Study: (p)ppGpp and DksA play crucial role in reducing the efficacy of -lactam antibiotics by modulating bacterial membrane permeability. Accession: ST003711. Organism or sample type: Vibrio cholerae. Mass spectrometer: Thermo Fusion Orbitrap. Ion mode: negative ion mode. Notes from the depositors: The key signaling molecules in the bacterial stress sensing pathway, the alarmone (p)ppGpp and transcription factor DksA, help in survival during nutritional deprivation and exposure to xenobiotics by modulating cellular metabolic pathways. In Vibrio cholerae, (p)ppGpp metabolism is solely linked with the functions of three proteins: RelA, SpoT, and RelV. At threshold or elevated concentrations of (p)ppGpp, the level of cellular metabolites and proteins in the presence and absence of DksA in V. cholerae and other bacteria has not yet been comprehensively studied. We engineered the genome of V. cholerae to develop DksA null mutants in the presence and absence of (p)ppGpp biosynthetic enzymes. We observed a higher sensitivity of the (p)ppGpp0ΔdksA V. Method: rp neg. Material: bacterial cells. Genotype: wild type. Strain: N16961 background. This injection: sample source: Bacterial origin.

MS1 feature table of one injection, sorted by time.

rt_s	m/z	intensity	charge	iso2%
773	102.0195	2.4e4	-	-
773	410.9353	6.8e3	-	-
773	334.9397	5.6e3	-	-
773	363.8932	4.1e3	-	-
773	113.0002	3.2e3	-	-
774	169.8336	9.8e3	-	-
774	414.9123	7.8e3	-	-
774	179.0349	4.1e3	-	-
774	338.9164	3.9e3	-	-
774	464.8945	3.3e3	-	-
774	550.8875	2.9e3	-	-
776	352.9123	3.4e3	-	-
778	196.9439	1.6e4	-	-
778	596.1656	1.1e4	2	-
778	150.9468	4.3e3	-	-
778	440.9119	4.0e3	-	-
778	605.8886	3.9e3	-	-
778	201.1132	3.6e3	-	-
778	187.9343	3.3e3	-	-
778	200.0631	3.1e3	-	-
778	272.9675	3.0e3	-	-
780	90.9952	1.0e4	-	-
780	169.0869	4.2e3	-	-
780	171.8319	3.5e3	-	-
780	191.9289	3.4e3	-	-
780	112.9705	3.2e3	-	-
782	91.2348	6.1e3	-	-
782	367.9067	4.1e3	-	-
782	318.9297	3.0e3	-	-
783	208.9362	6.6e3	-	-
783	243.9470	3.5e3	-	-
783	592.8369	2.9e3	-	-
783	91.0299	2.3e3	-	-
785	119.9073	4.0e3	-	-
785	135.0310	3.5e3	-	-
785	330.8992	3.1e3	-	-
787	117.0191	3.2e4	-	-
787	362.9347	5.4e3	-	-
789	266.9521	4.7e3	-	-
789	203.8863	4.3e3	-	-
790	134.0471	3.6e4	-	-
790	114.9896	8.3e3	-	-
790	91.2349	6.6e3	-	-
790	196.9467	3.6e3	-	-
792	208.9365	7.5e3	-	-
792	365.8887	4.4e3	-	-
792	418.9161	4.2e3	-	-
792	191.0197	3.6e3	-	-
792	284.9248	3.3e3	-	-
792	147.9701	3.2e3	-	-
792	238.9371	2.9e3	-	-
794	392.8686	5.2e3	-	-
794	498.9162	3.0e3	-	-
796	138.9067	3.4e3	-	-
798	128.8779	8.3e3	-	-
798	324.9082	6.5e3	-	-
798	278.9028	5.7e3	-	-
798	327.8773	4.5e3	-	-
798	166.8331	4.4e3	-	-
798	375.8438	4.1e3	-	-
798	286.9190	3.2e3	-	-
798	213.8732	2.9e3	-	-
798	304.9091	2.8e3	-	-
798	226.9948	2.2e3	-	-
800	90.9953	1.0e4	-	-
800	141.0191	3.5e3	-	-
800	200.9653	3.2e3	-	-
800	92.0097	2.3e3	-	-
801	135.0310	3.9e3	-	-
801	162.8933	3.7e3	-	-
801	336.9306	3.3e3	-	-
801	157.8629	3.2e3	-	-
801	130.9790	2.6e3	-	-
803	116.0351	2.7e4	-	-
803	385.8801	4.2e3	-	-
803	372.9019	3.4e3	-	-
805	91.0136	1.4e4	-	-
805	186.9339	4.2e3	-	-
805	133.0141	4.1e3	-	-
805	215.0098	3.8e3	-	-
805	236.9365	3.6e3	-	-
805	181.0717	3.2e3	-	-
805	240.9028	2.8e3	-	-
807	364.9351	5.5e3	-	-
807	155.0712	4.2e3	-	-
807	488.8287	4.0e3	-	-
808	114.9896	6.6e3	-	-
808	221.9029	4.7e3	-	-
808	324.8808	3.6e3	-	-
808	185.1183	2.9e3	-	-
808	143.1075	2.1e3	-	-
810	90.9929	2.1e4	-	-
810	401.8527	4.0e3	-	-
810	88.9879	3.6e3	-	-
810	177.0404	3.4e3	-	-
810	459.8754	3.3e3	-	-
810	430.0118	3.2e3	-	-
810	132.0301	3.1e3	-	-
810	354.9453	3.1e3	-	-
812	101.0242	3.5e4	-	-
